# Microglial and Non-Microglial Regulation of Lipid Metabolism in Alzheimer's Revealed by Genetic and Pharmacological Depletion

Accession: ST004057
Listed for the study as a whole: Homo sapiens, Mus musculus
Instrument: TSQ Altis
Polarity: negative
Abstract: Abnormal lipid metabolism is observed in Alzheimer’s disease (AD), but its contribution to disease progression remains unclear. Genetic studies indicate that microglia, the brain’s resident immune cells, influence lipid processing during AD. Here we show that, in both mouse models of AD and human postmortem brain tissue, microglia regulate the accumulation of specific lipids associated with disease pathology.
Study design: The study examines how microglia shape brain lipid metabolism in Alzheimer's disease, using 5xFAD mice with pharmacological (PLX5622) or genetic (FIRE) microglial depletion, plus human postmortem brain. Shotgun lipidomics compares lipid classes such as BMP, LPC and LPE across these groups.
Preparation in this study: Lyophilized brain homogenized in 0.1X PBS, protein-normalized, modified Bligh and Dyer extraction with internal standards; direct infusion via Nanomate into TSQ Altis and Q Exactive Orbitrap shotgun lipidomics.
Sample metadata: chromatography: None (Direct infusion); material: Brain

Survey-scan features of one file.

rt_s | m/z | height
2 | 608.5 | 1.7e4
6 | 849.4 | 7.5e4
6 | 884.9 | 6.1e4
6 | 999.2 | 5.5e4
6 | 949.4 | 5.4e4
6 | 966.3 | 5.1e4
6 | 914.1 | 4.3e4
6 | 931.7 | 4.1e4
6 | 965.2 | 3.6e4
6 | 746.1 | 1.2e5
6 | 850.1 | 1.0e5
6 | 739.5 | 1.0e5
6 | 721.9 | 9.3e4
6 | 845.5 | 9.3e4
6 | 832.5 | 9.2e4
6 | 757.3 | 9.2e4
6 | 889.7 | 8.8e4
6 | 877.8 | 8.7e4
6 | 604.6 | 8.7e4
6 | 819.5 | 7.5e4
6 | 641.0 | 7.0e4
6 | 872.6 | 6.9e4
6 | 737.7 | 6.8e4
6 | 615.6 | 6.7e4
6 | 652.4 | 6.5e4
6 | 773.7 | 6.4e4
6 | 987.4 | 6.3e4
6 | 734.4 | 6.2e4
6 | 898.5 | 6.0e4
6 | 636.3 | 6.0e4
6 | 894.4 | 6.0e4
6 | 618.5 | 5.9e4
6 | 607.4 | 5.9e4
6 | 916.0 | 5.8e4
6 | 979.2 | 5.7e4
6 | 957.4 | 5.6e4
6 | 621.6 | 5.4e4
6 | 829.3 | 5.2e4
6 | 663.2 | 5.2e4
6 | 907.5 | 5.2e4
6 | 922.9 | 5.1e4
6 | 976.4 | 5.0e4
6 | 634.0 | 4.9e4
6 | 695.7 | 4.8e4
6 | 963.3 | 4.4e4
6 | 736.2 | 4.4e4
6 | 897.6 | 4.4e4
6 | 956.1 | 4.3e4
6 | 917.6 | 3.6e4
6 | 991.6 | 3.2e4
7 | 769.1 | 1.2e5
7 | 728.6 | 1.1e5
7 | 748.2 | 1.0e5
7 | 880.1 | 9.7e4
7 | 739.1 | 9.1e4
7 | 786.2 | 9.0e4
7 | 760.8 | 8.9e4
7 | 730.6 | 8.9e4
7 | 714.7 | 8.2e4
7 | 700.8 | 8.1e4
7 | 658.2 | 8.1e4
7 | 807.6 | 7.7e4
7 | 720.2 | 7.4e4
7 | 669.7 | 7.4e4
7 | 714.3 | 7.4e4
7 | 881.9 | 7.1e4
7 | 625.1 | 7.0e4
7 | 626.8 | 6.9e4
7 | 707.6 | 6.9e4
7 | 715.6 | 6.8e4
7 | 764.3 | 6.8e4
7 | 777.4 | 6.6e4
7 | 676.6 | 6.6e4
7 | 899.5 | 6.4e4
7 | 689.3 | 6.3e4
7 | 654.0 | 6.2e4
7 | 620.8 | 6.2e4
7 | 755.1 | 6.1e4
7 | 780.2 | 6.0e4
7 | 702.6 | 5.8e4
7 | 865.9 | 5.8e4
7 | 815.6 | 5.7e4
7 | 926.6 | 5.7e4
7 | 600.8 | 5.6e4
7 | 869.0 | 5.4e4
7 | 950.5 | 5.4e4
7 | 906.5 | 5.3e4
7 | 951.8 | 5.3e4
7 | 638.7 | 4.4e4
7 | 978.3 | 4.4e4
7 | 961.1 | 3.8e4
8 | 753.0 | 8.6e4
8 | 660.8 | 7.6e4
8 | 695.1 | 7.4e4
8 | 670.4 | 7.4e4
8 | 697.3 | 7.3e4
8 | 713.8 | 7.3e4
8 | 892.3 | 7.2e4
8 | 628.7 | 7.2e4
8 | 759.2 | 7.1e4
8 | 994.6 | 7.0e4
8 | 719.3 | 7.0e4
8 | 675.6 | 6.8e4
8 | 674.5 | 6.6e4
8 | 825.7 | 6.6e4
8 | 804.9 | 6.6e4
8 | 802.4 | 6.6e4
8 | 655.1 | 6.6e4
8 | 924.8 | 6.4e4
8 | 949.9 | 6.4e4
8 | 731.9 | 5.8e4
8 | 827.0 | 5.8e4
8 | 991.2 | 5.7e4
8 | 649.9 | 5.7e4
8 | 827.8 | 5.6e4
8 | 973.2 | 5.6e4
8 | 713.2 | 5.5e4
8 | 667.9 | 5.3e4
8 | 911.7 | 5.1e4
8 | 673.3 | 5.0e4
8 | 953.7 | 4.9e4
8 | 938.9 | 4.5e4
8 | 842.0 | 4.3e4
8 | 948.6 | 3.7e4
8 | 799.0 | 3.6e4
9 | 820.5 | 8.7e4
9 | 874.2 | 7.8e4
9 | 759.6 | 7.7e4
9 | 821.7 | 7.7e4
9 | 863.3 | 7.6e4
9 | 623.7 | 7.5e4
9 | 721.4 | 7.3e4
9 | 635.3 | 7.2e4
9 | 699.4 | 7.1e4
9 | 806.9 | 7.1e4
9 | 782.6 | 7.0e4
9 | 914.5 | 7.0e4
9 | 651.9 | 6.9e4
9 | 798.4 | 6.9e4
9 | 864.3 | 6.9e4
9 | 941.3 | 6.7e4
9 | 846.6 | 6.7e4
9 | 787.7 | 6.7e4
9 | 622.8 | 6.7e4
9 | 913.6 | 6.6e4
9 | 613.5 | 6.5e4
9 | 857.6 | 6.5e4
9 | 610.9 | 6.5e4
9 | 895.4 | 6.4e4
9 | 965.7 | 6.4e4
9 | 717.2 | 6.1e4
9 | 944.4 | 6.0e4
9 | 969.0 | 6.0e4
9 | 920.1 | 6.0e4
9 | 902.4 | 6.0e4
9 | 954.7 | 5.9e4
9 | 649.4 | 5.9e4
9 | 903.6 | 5.6e4
9 | 606.6 | 5.6e4
9 | 636.9 | 5.5e4
9 | 696.3 | 5.4e4
9 | 664.7 | 5.4e4
9 | 996.1 | 5.3e4
9 | 616.9 | 5.3e4
9 | 625.9 | 5.2e4
9 | 928.9 | 4.7e4
9 | 975.4 | 4.3e4
9 | 932.2 | 4.1e4
9 | 964.0 | 4.1e4
10 | 658.6 | 8.5e4
10 | 659.6 | 8.4e4
10 | 671.0 | 8.2e4
10 | 818.4 | 8.2e4
10 | 735.2 | 7.9e4
10 | 737.4 | 7.8e4
10 | 704.9 | 7.3e4
10 | 668.7 | 7.2e4
10 | 716.5 | 7.1e4
10 | 638.3 | 6.8e4
10 | 765.3 | 6.6e4
10 | 632.8 | 6.5e4
10 | 705.7 | 6.5e4
10 | 730.1 | 6.4e4
10 | 682.4 | 6.4e4
10 | 870.8 | 6.3e4
10 | 608.6 | 6.0e4
10 | 946.1 | 5.8e4
10 | 731.4 | 5.6e4
10 | 830.8 | 5.3e4
10 | 604.9 | 5.3e4
10 | 640.4 | 4.8e4
10 | 989.3 | 4.8e4
10 | 905.1 | 4.7e4
10 | 936.4 | 4.6e4
10 | 994.2 | 4.0e4
10 | 897.2 | 3.6e4
10 | 624.5 | 8.9e4
10 | 707.0 | 8.6e4
10 | 621.2 | 8.0e4
10 | 879.7 | 7.6e4
10 | 745.0 | 7.4e4
10 | 704.5 | 7.4e4
10 | 601.3 | 6.9e4
10 | 923.3 | 6.0e4
10 | 781.1 | 6.0e4
10 | 657.8 | 5.6e4
10 | 622.2 | 5.5e4
10 | 689.6 | 5.4e4
10 | 996.6 | 3.9e4
10 | 944.9 | 3.6e4
11 | 717.7 | 9.0e4
11 | 752.4 | 8.9e4
11 | 726.9 | 8.7e4
11 | 879.4 | 8.1e4
11 | 736.8 | 7.5e4
11 | 868.4 | 7.5e4
11 | 958.7 | 7.2e4
11 | 864.9 | 7.2e4
11 | 873.2 | 7.2e4
11 | 887.6 | 6.7e4
11 | 702.0 | 6.7e4
11 | 639.9 | 6.6e4
11 | 685.0 | 6.6e4
11 | 644.9 | 6.4e4
11 | 997.7 | 6.1e4
11 | 900.4 | 6.1e4
11 | 604.0 | 5.9e4
11 | 956.9 | 5.9e4
11 | 942.6 | 5.8e4
11 | 921.6 | 5.7e4
11 | 757.7 | 5.6e4
11 | 632.4 | 5.6e4
11 | 972.7 | 4.9e4
11 | 696.7 | 4.9e4
11 | 673.8 | 4.6e4
12 | 860.3 | 8.7e4
12 | 691.7 | 8.4e4
12 | 740.6 | 8.1e4
12 | 663.7 | 8.1e4
12 | 888.9 | 8.1e4
12 | 892.7 | 8.0e4
12 | 612.9 | 7.8e4
12 | 824.8 | 7.7e4
12 | 661.6 | 7.1e4
12 | 756.3 | 7.0e4
12 | 926.2 | 6.8e4
12 | 801.2 | 6.5e4
12 | 616.3 | 6.5e4
12 | 979.6 | 6.5e4
12 | 647.6 | 6.3e4
12 | 804.4 | 6.3e4
12 | 992.6 | 5.8e4
12 | 970.2 | 5.8e4
12 | 626.3 | 5.8e4
12 | 877.3 | 5.8e4
12 | 639.0 | 5.0e4
12 | 947.0 | 4.5e4
13 | 829.1 | 7.9e4
13 | 657.4 | 7.2e4
13 | 895.9 | 6.9e4
13 | 733.5 | 6.9e4
13 | 875.0 | 6.6e4
13 | 642.4 | 6.4e4
13 | 667.0 | 6.3e4
13 | 805.3 | 6.2e4
13 | 907.0 | 6.1e4
13 | 930.0 | 5.9e4
13 | 991.6 | 5.7e4
13 | 902.0 | 5.6e4
13 | 649.0 | 5.4e4
13 | 870.0 | 5.3e4
13 | 961.4 | 5.2e4
13 | 966.8 | 5.2e4
14 | 786.6 | 1.3e5
14 | 749.5 | 1.0e5
14 | 694.6 | 1.0e5
14 | 808.3 | 1.0e5
14 | 764.5 | 9.8e4
14 | 724.5 | 9.6e4
14 | 741.0 | 8.3e4
14 | 738.3 | 8.1e4
14 | 814.8 | 7.9e4
14 | 867.4 | 7.3e4
14 | 629.3 | 6.9e4
14 | 734.7 | 6.9e4
14 | 611.3 | 6.7e4
14 | 985.1 | 6.5e4
14 | 917.2 | 6.5e4
14 | 633.5 | 6.4e4
14 | 859.6 | 6.3e4
14 | 617.3 | 6.0e4
14 | 715.2 | 5.9e4
14 | 736.3 | 5.9e4
14 | 908.8 | 5.7e4
14 | 911.4 | 5.6e4
14 | 716.0 | 5.6e4
14 | 706.5 | 5.5e4
14 | 803.2 | 5.4e4
14 | 894.8 | 5.4e4
14 | 937.1 | 5.3e4
14 | 954.3 | 4.9e4
14 | 648.2 | 4.8e4
14 | 970.8 | 4.7e4
14 | 997.1 | 4.6e4
14 | 720.6 | 1.2e5
14 | 773.5 | 8.5e4
14 | 701.4 | 8.3e4
14 | 719.3 | 8.0e4
14 | 664.1 | 7.0e4
14 | 614.4 | 6.9e4
14 | 631.3 | 6.7e4
14 | 928.4 | 6.6e4
14 | 981.4 | 6.2e4
14 | 964.8 | 5.8e4
14 | 671.9 | 5.7e4
14 | 692.7 | 5.6e4
14 | 909.5 | 5.2e4
14 | 955.0 | 5.2e4
14 | 902.8 | 5.2e4
14 | 655.9 | 5.2e4
14 | 973.8 | 5.0e4
14 | 949.1 | 3.6e4
15 | 693.3 | 1.2e5
15 | 654.5 | 8.1e4
15 | 811.4 | 7.1e4
15 | 666.2 | 6.8e4
15 | 916.5 | 6.8e4
15 | 759.9 | 6.1e4
15 | 640.8 | 6.0e4
15 | 940.9 | 5.3e4
15 | 832.8 | 5.0e4
15 | 831.7 | 4.5e4
16 | 607.8 | 7.9e4
16 | 643.1 | 7.4e4
16 | 974.6 | 6.8e4
16 | 673.0 | 6.7e4
16 | 629.7 | 6.6e4
16 | 656.5 | 6.3e4
16 | 698.1 | 6.1e4
16 | 998.1 | 5.9e4
16 | 617.7 | 5.8e4
16 | 888.2 | 5.7e4
16 | 893.9 | 5.4e4
16 | 870.2 | 5.4e4
17 | 700.8 | 1.0e5
17 | 820.1 | 8.1e4
17 | 675.2 | 7.3e4
17 | 603.0 | 7.2e4
17 | 857.2 | 7.0e4
17 | 732.3 | 6.8e4
17 | 631.1 | 6.6e4
17 | 722.1 | 6.6e4
17 | 733.9 | 6.3e4
17 | 875.7 | 5.8e4
17 | 645.8 | 5.8e4
17 | 969.5 | 5.0e4
17 | 802.6 | 4.9e4
17 | 983.2 | 4.4e4
18 | 671.4 | 7.0e4
18 | 777.9 | 5.8e4
18 | 673.5 | 5.5e4
18 | 980.5 | 5.1e4
18 | 976.2 | 4.9e4
18 | 989.8 | 4.7e4
18 | 910.1 | 4.1e4
18 | 912.9 | 3.8e4
18 | 839.5 | 1.0e5
18 | 847.1 | 8.0e4
18 | 890.7 | 7.9e4
18 | 820.9 | 7.9e4
18 | 771.4 | 7.7e4
18 | 823.1 | 7.7e4
18 | 630.0 | 7.2e4
18 | 669.2 | 6.1e4
18 | 615.1 | 5.8e4
18 | 606.9 | 5.6e4
18 | 904.3 | 4.9e4
18 | 999.5 | 4.8e4
18 | 880.9 | 4.7e4
18 | 636.7 | 4.7e4
18 | 645.3 | 4.5e4
18 | 963.7 | 4.0e4
18 | 981.0 | 3.6e4
18 | 842.0 | 3.2e4
19 | 888.6 | 9.3e4
19 | 784.7 | 8.3e4
19 | 636.1 | 8.1e4
19 | 786.2 | 7.7e4
19 | 872.1 | 7.6e4
19 | 641.7 | 6.8e4
19 | 831.0 | 6.3e4
19 | 667.5 | 5.8e4
19 | 677.6 | 5.7e4
19 | 804.0 | 5.7e4
19 | 649.7 | 5.5e4
19 | 648.9 | 5.4e4
19 | 657.6 | 5.3e4
19 | 906.1 | 5.1e4
19 | 642.6 | 4.9e4
19 | 989.4 | 3.1e4
